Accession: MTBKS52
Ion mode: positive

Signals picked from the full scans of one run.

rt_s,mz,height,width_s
914,369.300,4.5e1,4
914,624.634,4.1e1,16
914,511.496,3.7e1,4
914,480.456,3.3e1,7
914,497.492,2.5e1,7
914,302.901,2.0e1,5
914,654.599,1.6e1,5
914,540.552,6.2e1,10
914,592.579,6.0e1,8
914,526.534,5.4e1,5
914,525.524,3.6e1,6
914,698.690,1.5e1,5
914,179.996,1.2e1,11
914,122.965,1.1e1,7
915,560.514,5.7e1,19
915,241.883,5.5e1,6
915,662.645,4.0e1,3
915,586.546,3.8e1,4
915,284.908,3.3e1,5
915,456.457,2.7e1,3
915,649.657,2.0e1,4
915,608.605,4.8e1,3
915,684.652,1.5e1,4
916,138.977,5.6e1,28
916,604.588,4.9e1,4
916,644.614,4.6e1,9
916,539.528,3.8e1,6
916,100.959,2.6e1,6
916,478.445,2.5e1,3
916,544.474,2.5e1,4
916,533.480,2.1e1,4
916,587.519,1.7e1,6
916,109.020,1.6e1,9
916,159.964,1.5e1,3
916,440.420,1.4e1,5
916,165.989,5.5e1,29
916,604.577,5.1e1,7
916,183.961,3.4e1,7
916,103.958,2.5e1,17
916,507.479,2.4e1,15
916,688.653,2.1e1,5
916,661.635,1.9e1,5
916,464.416,1.5e1,5
917,540.539,6.4e1,3
917,624.647,3.5e1,3
917,539.544,3.4e1,14
917,676.667,2.4e1,3
917,178.989,2.3e1,9
917,574.534,5.6e1,7
917,572.513,4.6e1,3
917,525.524,3.6e1,6
917,628.575,3.5e1,3
917,656.615,2.2e1,5
917,663.659,1.6e1,5
917,487.360,1.4e1,4
918,606.594,6.6e1,9
918,581.572,3.2e1,7
918,499.504,2.2e1,7
918,286.901,1.9e1,6
918,638.648,3.8e1,7
918,593.268,2.6e1,5
918,500.516,2.6e1,4
918,100.962,2.4e1,8
918,670.608,2.0e1,4
919,243.885,6.3e1,13
919,618.585,5.2e1,10
919,511.497,3.8e1,8
919,558.501,3.6e1,18
919,518.473,3.5e1,5
919,658.629,3.4e1,6
919,672.648,2.6e1,10
919,556.493,2.5e1,4
919,650.655,4.4e1,13
919,610.622,3.9e1,8
919,558.508,3.7e1,6
919,542.560,2.8e1,9
919,575.526,2.7e1,3
919,677.667,1.8e1,5
920,482.467,6.1e1,10
920,546.502,5.0e1,32
920,650.666,3.6e1,5
920,313.909,3.1e1,5
920,636.634,4.7e1,4
920,101.508,4.5e1,37
920,595.600,3.5e1,5
920,224.988,2.6e1,6
920,485.482,1.6e1,4
920,110.973,1.4e1,6
921,553.548,4.3e1,6
921,577.555,4.1e1,10
921,518.465,3.0e1,5
921,284.910,2.1e1,8
921,478.443,2.0e1,3
921,306.895,1.7e1,4
921,272.901,1.5e1,3
921,608.608,6.3e1,5
921,505.255,6.1e1,10
921,427.307,5.0e1,5
921,632.607,4.6e1,4
921,102.507,1.5e1,9
922,520.485,6.4e1,19
922,532.481,4.6e1,6
922,523.509,3.9e1,10
922,509.486,2.8e1,18
922,110.522,2.6e1,5
922,167.989,1.6e1,7
922,244.884,1.2e1,4
922,606.590,6.6e1,5
922,582.601,4.9e1,6
922,567.568,4.3e1,8
922,635.628,3.0e1,5
922,465.262,2.8e1,4
922,183.967,2.8e1,10
922,672.636,2.7e1,5
922,486.495,1.9e1,4
922,587.530,1.9e1,5
922,675.653,1.6e1,5
922,714.687,1.5e1,5
923,494.466,5.8e1,19
923,565.559,4.9e1,5
923,658.619,3.6e1,12
923,662.644,3.6e1,7
923,428.306,2.1e1,3
923,188.972,1.5e1,5
923,630.592,5.2e1,12
923,497.486,3.1e1,6
923,699.639,1.5e1,4
924,574.525,5.5e1,5
924,546.495,5.1e1,5
924,676.673,3.2e1,4
924,645.619,2.8e1,5
924,325.267,2.4e1,5
924,447.253,2.3e1,4
924,490.432,2.0e1,4
924,472.489,1.8e1,6
924,109.517,1.4e1,13
924,125.975,1.4e1,4
924,529.560,1.3e1,5
924,507.268,5.1e1,22
924,660.636,4.4e1,5
924,644.613,4.1e1,6
924,537.520,3.9e1,12
924,530.471,3.1e1,8
924,480.466,2.8e1,4
924,369.295,2.5e1,9
925,611.629,2.9e1,9
925,468.449,2.9e1,6
925,156.993,2.5e1,9
925,692.717,2.0e1,5
925,545.498,1.7e1,6
925,113.519,1.4e1,2
925,241.886,4.0e1,8
925,484.485,3.9e1,11
925,572.520,3.7e1,7
925,483.477,2.6e1,5
925,521.497,2.5e1,4
925,597.620,2.1e1,4
925,185.988,1.9e1,7
925,256.910,1.8e1,6
925,112.114,1.3e1,4
926,496.489,6.4e1,3
926,512.515,6.0e1,13
926,569.577,3.4e1,6
926,504.449,3.1e1,9
926,245.878,2.8e1,3
926,561.518,2.7e1,4
926,101.965,2.1e1,17
926,573.506,2.1e1,4
926,689.660,1.9e1,6
926,464.418,1.7e1,4
926,124.960,1.3e1,5
926,730.703,1.2e1,4
926,560.505,6.0e1,6
926,138.978,5.7e1,5
926,539.534,4.7e1,7
926,532.488,4.4e1,6
926,609.607,4.0e1,8
926,185.982,1.9e1,4
926,531.469,1.4e1,4
926,122.967,1.1e1,7
927,551.539,4.6e1,11
927,146.983,3.8e1,6
927,472.471,1.5e1,3
927,540.537,6.6e1,3
927,525.526,4.3e1,7
927,581.578,4.1e1,6
927,100.958,2.1e1,10
927,669.660,1.7e1,3
928,622.623,5.8e1,36
928,383.279,5.5e1,12
928,138.982,4.4e1,7
928,633.609,3.7e1,4
928,541.553,3.2e1,6
928,511.506,2.9e1,4
928,637.639,2.9e1,4
928,649.648,2.6e1,5
928,117.962,2.2e1,8
928,643.603,2.0e1,3
928,712.656,1.2e1,5
928,482.466,4.7e1,7
928,567.579,4.4e1,5
928,480.450,3.7e1,6
928,647.632,3.0e1,5
928,651.649,2.8e1,5
928,601.554,2.3e1,5
928,102.094,1.5e1,5
929,520.494,5.2e1,5
929,563.541,4.5e1,5
929,466.439,3.3e1,7
929,684.661,2.5e1,4
929,584.516,2.3e1,2
929,178.990,1.9e1,7
929,699.664,1.4e1,2
929,469.447,1.4e1,4
929,574.529,6.1e1,5
929,224.988,2.6e1,4
929,103.957,2.5e1,17
929,702.684,2.5e1,9
929,533.480,2.4e1,8
929,694.700,2.2e1,4
929,673.639,1.8e1,5
929,531.458,1.7e1,5
930,506.471,5.0e1,12
930,621.613,4.1e1,10
930,516.437,1.9e1,3
930,109.020,1.1e1,12
931,565.548,5.6e1,16
931,447.249,2.3e1,4
931,289.888,1.2e1,8
931,560.515,5.7e1,8
931,110.519,2.9e1,26
931,500.512,2.8e1,4
931,678.669,2.4e1,9
931,683.626,1.2e1,8
931,113.518,1.1e1,3
932,616.585,6.3e1,4
932,634.618,6.3e1,8
932,546.502,5.9e1,5
932,553.546,4.6e1,7
932,245.875,2.5e1,7
932,671.638,1.6e1,3
932,632.617,6.2e1,9
932,505.257,5.4e1,6
932,586.533,4.4e1,6
932,535.504,3.3e1,4
932,597.603,3.0e1,5
932,497.493,2.6e1,9
932,478.437,2.5e1,5
932,700.665,1.6e1,6
932,663.464,1.5e1,10
933,605.581,4.6e1,10
933,573.513,1.9e1,4
933,454.439,1.7e1,4
933,696.639,1.6e1,3
933,167.987,1.2e1,6
933,249.913,1.1e1,3
933,646.624,6.1e1,12
933,636.639,5.6e1,18
933,498.499,5.3e1,26
933,484.483,3.8e1,6
933,675.665,2.6e1,9
933,692.694,2.4e1,5
933,529.249,1.6e1,5
934,551.533,5.5e1,5
934,591.564,4.6e1,14
934,656.613,2.9e1,4
934,684.648,2.4e1,7
934,614.562,5.1e1,16
934,579.572,5.0e1,4
934,482.469,4.9e1,7
934,603.557,3.0e1,4
934,688.670,2.8e1,15
934,224.992,2.0e1,5
934,494.802,1.7e1,6
934,505.450,1.6e1,6
934,452.420,1.2e1,4
935,624.636,4.7e1,3
935,525.515,4.0e1,5
935,674.653,3.7e1,7
935,492.459,3.3e1,6
935,637.624,2.6e1,7
935,284.915,1.9e1,6
935,178.989,1.5e1,5
935,703.655,1.4e1,4
935,670.619,2.7e1,5
935,497.484,2.4e1,10
935,490.436,1.9e1,4
935,450.402,1.7e1,6
936,544.483,3.0e1,4
936,504.461,2.5e1,5
936,339.350,5.8e1,6
936,660.644,4.9e1,8
936,644.601,4.6e1,8
936,676.664,4.5e1,21
936,146.981,4.2e1,9
936,509.480,3.6e1,7
937,630.592,5.8e1,8
937,539.535,5.5e1,6
937,642.594,4.1e1,7
937,561.519,3.2e1,7
937,468.446,2.9e1,3
937,495.470,2.4e1,4
937,690.695,2.3e1,4
937,137.964,2.1e1,3
937,487.354,1.2e1,3
937,660.633,4.6e1,6
937,650.642,4.5e1,6
937,581.582,4.2e1,4
937,158.960,2.5e1,3
937,570.497,2.5e1,4
938,496.484,5.7e1,15
938,635.634,3.3e1,13
938,698.647,2.0e1,4
938,570.474,1.8e1,5
938,314.859,1.3e1,5
938,109.521,1.3e1,4
938,149.937,1.3e1,4
938,616.576,5.8e1,9
938,586.543,4.7e1,7
938,614.546,4.6e1,5
938,637.640,4.5e1,7
938,484.489,4.4e1,5
938,621.606,3.8e1,4
938,511.497,3.4e1,5
938,140.959,2.6e1,9
938,661.650,2.5e1,4
938,613.565,1.6e1,4
938,112.113,1.3e1,4
939,582.592,6.4e1,9
939,544.488,3.6e1,4
939,504.453,2.6e1,14
939,114.017,2.1e1,6
939,666.689,2.1e1,4
939,579.563,6.0e1,12
939,575.542,3.9e1,3
939,547.509,2.3e1,9
939,530.472,2.3e1,7
939,570.595,2.3e1,5
940,492.454,2.8e1,3
940,117.961,1.6e1,9
940,560.520,6.2e1,4
940,648.633,6.0e1,9
940,603.556,3.4e1,3
940,587.532,3.1e1,6
940,617.593,3.1e1,5
940,651.658,2.7e1,4
940,691.677,2.5e1,6
940,706.713,2.0e1,7
940,641.589,1.6e1,5
940,147.949,1.6e1,4
940,927.250,1.5e1,4
940,575.393,1.1e1,4
941,596.609,5.9e1,5
941,662.656,5.5e1,14
941,646.620,5.4e1,3
941,684.647,2.9e1,5
941,521.488,2.5e1,6
941,529.248,1.7e1,5
941,138.974,4.3e1,7
941,674.650,4.0e1,5
941,484.481,3.9e1,3
941,631.587,2.9e1,5
941,670.635,2.3e1,7
941,687.657,2.2e1,7
941,671.630,2.2e1,4
941,653.675,1.9e1,8
941,493.447,1.5e1,3
941,100.959,1.5e1,4
942,532.478,4.7e1,6
942,521.478,2.9e1,6
942,718.702,1.9e1,4
942,616.586,6.1e1,4
942,494.468,5.2e1,18
942,569.575,4.3e1,10
942,507.275,3.8e1,5
942,500.521,2.6e1,6
942,659.642,2.2e1,6
942,469.448,1.3e1,5
943,551.535,5.3e1,22
943,607.599,4.5e1,7
943,627.579,2.5e1,6
943,710.657,1.5e1,6
943,546.506,5.7e1,9
943,586.524,5.5e1,6
943,672.642,4.7e1,4
943,537.514,4.5e1,4
943,142.987,4.1e1,4
943,635.630,3.4e1,5
943,492.444,2.9e1,5
943,464.431,1.5e1,4
943,128.952,1.2e1,6
944,506.474,4.5e1,11
944,675.639,2.6e1,5
944,601.546,2.4e1,3
944,516.462,1.9e1,5
944,125.973,1.5e1,3
944,650.648,5.7e1,4
944,646.631,5.1e1,2
944,642.584,3.8e1,3
944,679.684,2.5e1,8
